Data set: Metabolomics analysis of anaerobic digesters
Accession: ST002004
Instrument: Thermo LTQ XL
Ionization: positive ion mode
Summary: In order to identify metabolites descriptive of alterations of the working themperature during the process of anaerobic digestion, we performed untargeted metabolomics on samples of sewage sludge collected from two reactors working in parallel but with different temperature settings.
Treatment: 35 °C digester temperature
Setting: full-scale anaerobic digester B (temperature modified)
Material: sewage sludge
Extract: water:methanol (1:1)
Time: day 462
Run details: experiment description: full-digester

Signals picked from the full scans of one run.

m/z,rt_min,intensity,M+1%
164.120,17.11,1.2e4,-
168.123,17.11,1.1e4,-
59.073,17.11,9.1e3,-
69.045,17.11,8.6e3,-
177.007,17.11,7.8e3,-
158.996,17.14,2.1e5,5
87.091,17.14,3.2e4,-
124.087,17.14,1.0e4,-
655.382,17.14,7.7e3,-
200.018,17.15,2.2e4,-
183.047,17.15,1.4e4,-
96.921,17.15,1.3e4,-
207.159,17.15,9.9e3,-
158.984,17.17,2.1e4,-
568.331,17.17,1.2e4,-
139.991,17.17,1.1e4,-
358.367,17.17,1.0e4,-
107.055,17.17,7.7e3,-
104.992,17.18,1.3e4,-
193.143,17.18,9.2e3,-
464.306,17.18,8.3e3,-
301.984,17.18,8.3e3,-
181.979,17.20,1.2e4,-
183.061,17.20,8.7e3,-
277.104,17.21,1.4e4,-
474.974,17.21,1.3e4,-
177.007,17.21,8.4e3,-
163.133,17.23,8.7e3,-
144.982,17.24,5.3e4,-
172.907,17.24,8.1e3,-
167.110,17.24,7.7e3,-
326.067,17.26,1.6e4,-
146.094,17.26,1.4e4,-
185.021,17.26,1.0e4,-
223.010,17.26,9.3e3,-
131.162,17.26,8.7e3,-
77.071,17.27,2.9e4,-
200.027,17.27,2.1e4,-
158.986,17.27,1.4e4,-
81.520,17.27,8.4e3,-
64.015,17.29,3.8e5,-
98.975,17.29,1.9e4,-
105.042,17.29,1.6e4,-
256.948,17.29,1.5e4,-
59.047,17.29,1.1e4,-
223.006,17.29,8.0e3,-
200.030,17.33,1.3e4,-
197.955,17.33,9.0e3,-
164.106,17.35,5.4e4,-
358.012,17.35,1.2e4,-
90.526,17.35,9.1e3,-
112.895,17.36,3.1e4,-
166.113,17.36,1.1e4,-
158.985,17.38,1.6e4,-
74.096,17.39,1.1e5,-
202.018,17.39,1.2e4,-
232.929,17.39,1.0e4,-
165.109,17.41,1.7e5,-
590.425,17.41,1.3e4,-
277.104,17.41,1.2e4,-
268.103,17.41,1.1e4,-
114.892,17.41,9.6e3,-
306.263,17.41,9.2e3,-
139.991,17.41,8.9e3,-
107.055,17.41,8.3e3,-
64.015,17.42,4.2e5,-
77.071,17.42,2.6e4,-
286.119,17.42,2.1e4,-
330.336,17.42,1.1e4,-
356.472,17.42,8.5e3,-
164.117,17.43,1.7e4,-
256.939,17.43,1.3e4,-
199.180,17.43,8.9e3,-
325.072,17.45,1.2e4,-
83.060,17.45,7.7e3,-
163.968,17.46,2.5e4,-
200.042,17.46,1.3e4,-
181.028,17.48,4.3e5,-
164.107,17.48,7.9e4,-
59.059,17.48,5.1e4,-
200.019,17.48,3.6e4,-
158.985,17.48,1.8e4,-
286.108,17.48,1.6e4,-
286.121,17.48,1.4e4,-
155.154,17.48,1.3e4,-
114.091,17.48,1.2e4,-
261.130,17.48,9.3e3,-
146.980,17.49,3.0e4,-
241.528,17.51,1.6e4,-
267.172,17.51,1.1e4,-
98.964,17.52,1.0e4,-
223.006,17.52,9.2e3,-
199.001,17.52,8.7e3,-
197.955,17.52,8.3e3,-
159.999,17.54,9.3e3,-
146.093,17.55,2.2e4,-
503.377,17.55,1.1e4,-
118.086,17.57,1.9e4,-
59.061,17.58,3.3e4,-
164.140,17.58,1.1e4,-
242.087,17.58,9.4e3,-
365.157,17.60,1.0e4,-
568.332,17.60,1.0e4,-
183.061,17.60,7.8e3,-
325.069,17.61,8.8e3,-
165.109,17.64,1.7e5,6
287.117,17.64,7.2e4,13
286.106,17.64,1.4e4,-
274.274,17.64,1.1e4,-
150.094,17.64,9.8e3,-
181.028,17.66,4.4e5,-
98.975,17.66,1.8e4,-
124.086,17.66,1.1e4,-
139.990,17.66,1.1e4,-
109.076,17.66,9.4e3,-
117.113,17.67,1.7e4,-
241.529,17.67,1.5e4,-
480.279,17.67,1.4e4,-
306.264,17.67,9.1e3,-
104.107,17.69,1.5e4,-
255.989,17.70,1.5e4,-
243.287,17.70,1.3e4,-
202.019,17.70,1.1e4,-
164.140,17.72,1.0e4,-
59.066,17.72,8.3e3,-
124.094,17.73,2.5e4,-
98.975,17.75,1.9e4,-
242.087,17.76,7.6e3,-
326.067,17.78,1.3e4,-
158.012,17.79,1.1e5,-
317.989,17.79,1.1e4,-
64.015,17.81,4.1e5,-
268.099,17.81,1.4e4,-
131.162,17.81,8.9e3,-
150.094,17.82,8.4e3,-
112.895,17.84,1.8e4,-
207.159,17.84,1.0e4,-
391.284,17.85,1.4e4,-
165.116,17.85,1.1e4,-
168.122,17.85,1.0e4,-
105.042,17.87,1.5e4,-
325.073,17.88,1.6e4,-
204.141,17.88,8.8e3,-
302.305,17.88,8.0e3,-
117.113,17.90,2.5e4,-
256.952,17.90,1.3e4,-
358.368,17.90,1.1e4,-
202.019,17.90,9.5e3,-
199.180,17.90,8.6e3,-
183.061,17.90,8.5e3,-
277.104,17.90,8.4e3,-
74.096,17.91,1.2e5,-
268.097,17.91,2.2e4,-
167.964,17.91,1.5e4,-
185.021,17.91,7.6e3,-
158.996,17.93,1.6e5,-
114.091,17.93,1.5e4,-
458.350,17.94,1.1e4,-
105.042,17.94,1.0e4,-
83.060,17.96,1.1e4,-
242.087,17.96,8.0e3,-
112.895,17.97,2.1e4,-
146.094,17.97,1.9e4,-
158.985,17.97,1.5e4,-
411.321,17.97,9.7e3,-
56.049,17.97,8.0e3,-
104.992,17.99,1.1e4,-
164.099,17.99,1.0e4,-
200.014,17.99,9.1e3,-
256.973,18.00,3.3e4,-
268.103,18.00,1.1e4,-
288.117,18.00,1.0e4,-
330.336,18.00,9.5e3,-
200.042,18.00,8.1e3,-
268.098,18.02,1.9e4,-
358.012,18.02,1.0e4,-
158.996,18.03,1.5e5,-
277.477,18.03,9.0e3,-
131.161,18.03,7.6e3,-
164.106,18.04,5.1e4,-
200.019,18.04,1.8e4,-
153.090,18.04,1.4e4,-
77.071,18.06,2.0e4,-
286.120,18.06,1.0e4,-
191.023,18.06,9.4e3,-
139.989,18.06,7.5e3,-
118.086,18.07,1.7e4,-
463.304,18.07,1.5e4,-
325.072,18.07,1.3e4,-
112.895,18.10,2.7e4,-
289.112,18.10,8.2e3,-
64.015,18.12,3.8e5,-
82.970,18.12,1.2e4,-
98.975,18.13,1.8e4,-
197.955,18.13,9.1e3,-
232.929,18.13,8.0e3,-
164.106,18.15,5.1e4,-
155.154,18.15,1.1e4,-
286.106,18.15,9.5e3,-
288.117,18.15,9.3e3,-
